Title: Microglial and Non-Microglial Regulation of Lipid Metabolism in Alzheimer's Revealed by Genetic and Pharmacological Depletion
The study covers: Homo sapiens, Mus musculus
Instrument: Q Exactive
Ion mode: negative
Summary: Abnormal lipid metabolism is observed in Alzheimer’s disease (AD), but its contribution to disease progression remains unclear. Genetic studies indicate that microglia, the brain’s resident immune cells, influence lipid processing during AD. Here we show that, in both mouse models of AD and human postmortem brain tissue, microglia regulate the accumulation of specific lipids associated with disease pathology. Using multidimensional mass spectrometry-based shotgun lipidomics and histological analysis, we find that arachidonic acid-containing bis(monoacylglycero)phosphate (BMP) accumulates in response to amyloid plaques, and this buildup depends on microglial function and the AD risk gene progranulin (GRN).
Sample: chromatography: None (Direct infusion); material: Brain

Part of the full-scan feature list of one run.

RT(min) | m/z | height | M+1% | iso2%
2.54 | 873.593 | 4.0e4 | - | -
2.55 | 877.668 | 4.4e4 | - | -
2.55 | 878.636 | 3.7e4 | - | -
2.56 | 847.502 | 4.7e4 | - | -
2.56 | 866.500 | 4.1e4 | - | -
2.56 | 873.519 | 4.0e4 | - | -
2.56 | 904.555 | 3.9e4 | - | -
2.58 | 715.565 | 4.2e4 | - | -
2.60 | 780.408 | 4.7e4 | - | -
2.60 | 688.946 | 4.1e4 | - | -
2.60 | 626.525 | 3.9e4 | - | -
2.60 | 760.582 | 3.9e4 | - | -
2.60 | 820.639 | 3.9e4 | - | -
2.61 | 917.510 | 3.6e4 | - | -
2.63 | 919.596 | 3.5e4 | - | -
2.64 | 874.649 | 4.7e4 | - | -
2.64 | 848.563 | 4.6e4 | - | -
2.64 | 742.494 | 4.0e4 | - | -
2.64 | 780.583 | 3.7e4 | - | -
2.65 | 875.924 | 4.0e4 | - | -
2.65 | 680.572 | 3.8e4 | - | -
2.67 | 795.593 | 4.3e4 | - | -
2.68 | 641.525 | 4.2e4 | - | -
2.68 | 886.504 | 4.2e4 | - | -
2.68 | 846.478 | 3.3e4 | - | -
2.69 | 844.484 | 3.9e4 | - | -
2.70 | 886.441 | 4.5e4 | - | -
2.70 | 904.927 | 4.3e4 | - | -
2.70 | 685.588 | 4.2e4 | - | -
2.70 | 806.498 | 4.5e4 | - | -
2.70 | 847.502 | 4.3e4 | - | -
2.70 | 819.610 | 3.5e4 | - | -
2.70 | 769.458 | 3.4e4 | - | -
2.72 | 921.845 | 4.6e4 | - | -
2.72 | 552.270 | 4.6e4 | - | -
2.72 | 821.606 | 4.4e4 | - | -
2.72 | 851.518 | 4.4e4 | - | -
2.72 | 874.603 | 3.5e4 | - | -
2.73 | 590.497 | 4.5e4 | - | -
2.73 | 876.482 | 3.6e4 | - | -
2.73 | 902.634 | 3.4e4 | - | -
2.74 | 804.934 | 4.3e4 | - | -
2.75 | 833.502 | 4.6e4 | - | -
2.76 | 715.564 | 4.7e4 | - | -
2.76 | 718.532 | 4.2e4 | - | -
2.78 | 776.477 | 4.3e4 | - | -
2.78 | 877.668 | 4.2e4 | - | -
2.79 | 568.265 | 4.0e4 | - | -
2.79 | 542.372 | 3.9e4 | - | -
2.80 | 923.609 | 4.6e4 | - | -
2.80 | 843.590 | 4.5e4 | - | -
2.80 | 662.535 | 4.5e4 | - | -
2.80 | 702.541 | 4.3e4 | - | -
2.80 | 955.926 | 3.3e4 | - | -
2.81 | 746.408 | 4.3e4 | - | -
2.81 | 576.951 | 4.2e4 | - | -
2.83 | 656.572 | 4.5e4 | - | -
2.83 | 804.934 | 4.7e4 | - | -
2.83 | 808.545 | 3.9e4 | - | -
2.83 | 759.469 | 3.7e4 | - | -
2.83 | 714.503 | 3.3e4 | - | -
2.84 | 874.649 | 4.1e4 | - | -
2.85 | 754.548 | 4.7e4 | - | -
2.85 | 577.260 | 4.7e4 | - | -
2.85 | 848.516 | 4.2e4 | - | -
2.85 | 591.400 | 4.1e4 | - | -
2.86 | 850.507 | 4.4e4 | - | -
2.86 | 770.932 | 4.2e4 | - | -
2.86 | 776.495 | 4.0e4 | - | -
2.86 | 893.618 | 3.8e4 | - | -
2.86 | 685.551 | 3.5e4 | - | -
2.87 | 838.518 | 3.6e4 | - | -
2.88 | 820.539 | 4.0e4 | - | -
2.89 | 754.512 | 4.4e4 | - | -
2.89 | 704.941 | 3.8e4 | - | -
2.89 | 824.471 | 3.7e4 | - | -
2.90 | 552.270 | 4.1e4 | - | -
2.90 | 866.500 | 4.1e4 | - | -
2.90 | 873.593 | 4.0e4 | - | -
2.90 | 709.940 | 4.5e4 | - | -
2.90 | 641.524 | 4.0e4 | - | -
2.90 | 783.567 | 4.0e4 | - | -
2.91 | 919.596 | 4.0e4 | - | -
2.92 | 741.500 | 4.6e4 | - | -
2.93 | 676.945 | 4.2e4 | - | -
2.93 | 906.593 | 3.7e4 | - | -
2.93 | 809.562 | 3.7e4 | - | -
2.94 | 688.946 | 4.0e4 | - | -
2.94 | 910.934 | 3.4e4 | - | -
2.96 | 870.618 | 4.7e4 | - | -
2.97 | 791.596 | 3.9e4 | - | -
2.97 | 714.504 | 3.7e4 | - | -
2.97 | 685.588 | 3.6e4 | - | -
2.97 | 875.924 | 4.3e4 | - | -
2.97 | 769.458 | 3.5e4 | - | -
2.97 | 742.494 | 3.5e4 | - | -
2.99 | 542.372 | 4.7e4 | - | -
2.99 | 876.482 | 4.4e4 | - | -
2.99 | 806.498 | 4.0e4 | - | -
2.99 | 821.606 | 4.0e4 | - | -
